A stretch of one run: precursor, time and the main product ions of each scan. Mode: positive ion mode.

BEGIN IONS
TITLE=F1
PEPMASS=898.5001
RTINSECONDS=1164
733.4242 100
620.3420 93
549.3099 90
577.3224 40
492.2811 32
620.3136 27
407.2692 24
435.2659 19
549.2807 16
271.1791 13
299.1745 12
322.1873 10
299.1598 9
492.3055 9
464.2459 9
880.4794 8
880.5129 8
464.2711 7
495.2058 5
430.2846 4
294.1910 4
END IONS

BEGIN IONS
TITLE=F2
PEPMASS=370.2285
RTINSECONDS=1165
370.2267 100
133.9918 15
203.1873 13
204.0608 10
352.1176 8
133.9845 8
197.0891 3
101.0626 2
END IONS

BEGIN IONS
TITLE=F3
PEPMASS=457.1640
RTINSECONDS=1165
133.9911 100
248.0559 73
429.1602 40
204.0673 22
457.1675 21
222.0825 12
END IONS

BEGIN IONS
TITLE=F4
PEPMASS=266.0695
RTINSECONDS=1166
133.9891 100
153.0225 14
59.0503 12
220.0744 11
107.0836 8
213.0889 6
END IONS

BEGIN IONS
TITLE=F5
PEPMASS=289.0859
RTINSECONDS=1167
133.9920 100
248.0572 22
204.0670 14
123.0162 7
106.9815 4
END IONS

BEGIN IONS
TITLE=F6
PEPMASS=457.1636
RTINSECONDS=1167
133.9919 100
248.0618 92
429.1736 31
457.1695 21
429.1525 16
457.1588 14
266.0655 14
297.1516 6
171.0787 4
END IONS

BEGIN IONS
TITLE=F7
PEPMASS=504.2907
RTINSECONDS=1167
314.1975 100
214.1441 83
186.1445 66
486.2796 51
86.0984 31
385.2238 20
385.2556 13
357.2259 13
242.1535 10
173.0966 9
486.2948 7
198.0750 5
END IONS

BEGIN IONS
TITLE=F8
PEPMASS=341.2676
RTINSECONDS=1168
229.0475 100
228.0934 67
152.0583 54
215.0246 54
165.0577 47
272.0250 36
205.0755 32
149.9658 27
91.0513 25
109.0634 23
81.0693 20
150.0353 18
265.0617 12
195.0930 10
55.0592 5
END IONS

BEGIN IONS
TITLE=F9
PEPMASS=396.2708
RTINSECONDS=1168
396.2752 100
378.2616 13
266.1496 11
171.1054 3
END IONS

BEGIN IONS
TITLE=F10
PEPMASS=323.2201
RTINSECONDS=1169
323.2154 100
282.1367 82
264.1301 27
277.1534 12
167.9834 9
305.2314 8
133.0668 8
187.0765 7
57.0354 4
END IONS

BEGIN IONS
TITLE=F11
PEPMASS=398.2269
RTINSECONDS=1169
116.0730 100
70.0636 34
86.0968 21
70.0687 8
END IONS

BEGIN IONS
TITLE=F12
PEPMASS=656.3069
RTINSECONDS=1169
656.3129 100
509.2427 40
266.1803 17
499.2713 4
END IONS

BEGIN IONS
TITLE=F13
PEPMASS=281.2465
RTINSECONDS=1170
151.0233 100
203.0565 34
150.0215 29
86.0968 27
191.0038 26
149.0240 23
248.9805 15
149.9662 12
87.1012 11
57.0711 11
84.9632 9
69.0355 8
55.0629 7
104.0567 5
END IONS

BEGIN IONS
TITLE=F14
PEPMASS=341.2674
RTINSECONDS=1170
341.2711 100
152.0659 77
300.1393 39
229.0515 35
181.0640 31
165.0679 29
265.0502 28
247.0458 9
215.0153 8
166.0774 7
119.0878 6
END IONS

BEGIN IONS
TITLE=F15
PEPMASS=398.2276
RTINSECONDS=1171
70.0692 100
357.1912 72
86.0989 35
116.0692 21
END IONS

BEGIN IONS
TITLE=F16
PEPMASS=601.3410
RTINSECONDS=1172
263.1377 100
264.1416 94
601.3371 23
70.0675 20
86.0965 5
377.2246 5
376.2245 4
436.2584 4
END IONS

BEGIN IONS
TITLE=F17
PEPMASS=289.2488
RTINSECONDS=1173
226.1764 100
208.1691 70
201.8818 47
127.8852 45
110.9961 35
171.1302 26
133.9851 21
133.0937 20
117.0720 19
95.0829 13
81.0732 12
180.1627 6
157.0588 6
END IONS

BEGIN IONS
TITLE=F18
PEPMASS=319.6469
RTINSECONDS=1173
120.0815 100
235.0705 54
264.1337 41
138.0238 32
154.0604 25
81.0763 23
238.1383 17
103.0571 17
140.0013 17
56.9662 16
311.0943 15
295.1153 15
226.0508 13
190.1003 12
177.0638 11
159.0121 11
301.2160 10
131.0849 10
167.0117 7
164.0476 7
135.0267 7
130.0762 6
121.9875 6
91.0512 5
END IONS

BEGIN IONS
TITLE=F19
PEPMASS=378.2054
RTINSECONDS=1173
378.2061 100
292.0892 19
362.1826 17
308.1310 14
292.1076 12
334.1727 8
333.1695 6
362.1664 6
264.1079 6
235.1445 5
317.1767 5
290.0844 5
116.0663 4
155.0727 2
234.0842 1
55.9387 1
END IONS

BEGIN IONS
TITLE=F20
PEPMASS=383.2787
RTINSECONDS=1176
383.2783 100
323.2406 19
267.0851 6
257.0944 6
365.1459 5
365.1810 5
141.0682 5
252.0629 4
79.0583 2
END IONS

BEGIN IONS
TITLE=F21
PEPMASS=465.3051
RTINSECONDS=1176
279.2321 100
447.2044 92
297.2353 38
109.0995 8
67.0588 6
149.1351 4
END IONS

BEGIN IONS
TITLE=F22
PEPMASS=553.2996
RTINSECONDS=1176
553.2922 100
493.2507 10
410.2388 9
297.1697 8
86.1000 3
END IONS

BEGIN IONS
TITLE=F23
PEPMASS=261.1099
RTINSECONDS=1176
261.1097 100
201.8873 35
128.0600 21
55.0567 18
56.9657 14
84.0461 11
69.0714 5
END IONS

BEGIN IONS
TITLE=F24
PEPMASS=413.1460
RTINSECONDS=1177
310.1157 100
292.1070 95
367.1845 84
167.0606 47
195.0704 24
331.1427 16
254.1219 14
223.0890 13
207.0884 12
140.0531 10
225.0886 10
211.0563 9
195.0493 7
264.1171 7
395.2292 4
END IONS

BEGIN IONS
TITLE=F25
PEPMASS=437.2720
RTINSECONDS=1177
178.0835 100
150.0904 57
392.2077 56
391.1771 56
119.0809 20
116.0732 10
END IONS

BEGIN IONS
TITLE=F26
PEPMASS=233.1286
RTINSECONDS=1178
233.1298 100
130.9306 48
84.9638 30
161.1002 24
218.0994 21
218.1100 21
91.0552 18
124.0702 16
118.0574 10
105.0742 5
END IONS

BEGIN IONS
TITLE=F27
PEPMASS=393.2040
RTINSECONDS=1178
150.0304 100
150.0911 79
151.0995 50
311.1603 48
218.0817 40
182.0782 37
179.0963 23
349.2358 13
179.0846 9
END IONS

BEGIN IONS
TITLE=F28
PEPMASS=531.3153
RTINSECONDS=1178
457.2233 100
299.1768 81
338.1291 77
86.0985 48
217.1365 41
485.1967 41
303.1767 41
303.1630 37
120.0794 26
167.0930 24
251.0927 22
416.2394 19
299.1597 16
271.1937 15
217.1226 14
161.0536 12
86.1050 9
84.0396 9
330.2151 8
313.1713 8
186.0886 6
120.0910 5
END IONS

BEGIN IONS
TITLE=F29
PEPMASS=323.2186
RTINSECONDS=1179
206.1157 100
235.0872 36
END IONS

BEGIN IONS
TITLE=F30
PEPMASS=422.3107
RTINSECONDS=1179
155.1063 100
229.1412 79
277.2159 46
350.1331 39
107.0851 29
151.1099 26
120.0732 15
81.0776 13
207.1768 10
135.1243 8
57.0349 5
END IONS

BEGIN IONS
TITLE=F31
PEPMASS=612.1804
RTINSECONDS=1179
355.0555 100
357.0754 77
283.0466 69
355.0805 54
266.9861 53
402.9750 49
281.0450 48
268.9985 40
356.0747 31
147.0639 27
267.0090 20
73.0484 16
357.0420 15
221.0826 12
357.0577 12
326.9636 7
267.9970 7
222.0878 6
217.0876 6
END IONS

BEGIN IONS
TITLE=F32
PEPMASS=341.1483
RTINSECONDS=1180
198.0912 100
170.0956 62
168.0771 38
247.0546 29
165.0656 26
152.0602 25
91.0555 15
155.0752 14
229.0399 13
295.2137 12
153.0672 11
105.0698 10
228.1001 10
226.0903 10
153.0044 8
151.0555 8
228.0841 8
180.0890 7
177.0697 7
168.0870 7
295.1942 6
128.0570 6
169.0802 4
165.0767 4
70.0679 4
65.0433 4
END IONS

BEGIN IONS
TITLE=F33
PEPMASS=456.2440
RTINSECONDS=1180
309.1584 100
309.1758 100
263.1835 31
END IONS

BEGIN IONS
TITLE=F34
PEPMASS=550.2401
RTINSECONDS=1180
550.2474 100
528.1802 60
487.1191 58
285.1411 44
413.1873 27
473.1527 14
277.1091 11
END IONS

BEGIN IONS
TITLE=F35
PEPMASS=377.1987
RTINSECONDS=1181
359.2402 100
218.1214 39
93.0695 38
178.0823 35
163.0813 17
END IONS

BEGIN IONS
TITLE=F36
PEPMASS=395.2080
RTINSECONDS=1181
377.2387 100
167.0816 46
359.1894 30
195.1340 25
86.0950 15
333.2341 14
83.0915 14
281.9615 13
279.2334 13
120.0865 13
355.1952 7
END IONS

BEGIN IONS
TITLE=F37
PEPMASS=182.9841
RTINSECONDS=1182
56.9459 100
97.9671 44
98.9787 42
55.9371 38
77.0376 33
140.0480 25
155.0763 21
123.9445 14
72.9431 11
62.9635 10
142.0602 5
END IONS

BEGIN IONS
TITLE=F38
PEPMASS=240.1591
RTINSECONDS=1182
194.1557 100
138.0907 93
222.1513 75
166.1657 46
110.0621 30
126.0971 24
80.0553 17
124.1142 16
69.0716 16
108.0797 15
96.0777 14
194.1398 13
84.9639 13
73.0271 12
152.0995 12
124.0694 11
111.0689 10
91.0579 9
124.0812 5
END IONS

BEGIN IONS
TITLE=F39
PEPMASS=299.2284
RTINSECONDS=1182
283.0487 100
250.9832 52
207.0052 19
192.9906 18
267.0022 16
81.0725 15
207.0214 10
93.0742 6
265.0020 5
178.9958 4
END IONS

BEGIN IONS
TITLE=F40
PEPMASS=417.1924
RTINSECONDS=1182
417.1916 100
235.1186 34
286.0831 30
399.1389 27
399.1783 27
335.2097 24
181.0541 18
173.0586 18
335.2297 8
189.0225 6
72.0862 4
END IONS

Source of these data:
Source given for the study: vinegar
Instrument: Agilent 5977B,  TripleTOF5600
Sample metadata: material: commercial vinegar
Title: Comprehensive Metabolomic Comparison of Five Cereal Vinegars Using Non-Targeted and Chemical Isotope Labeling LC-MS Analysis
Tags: GC-MS, LC-MS
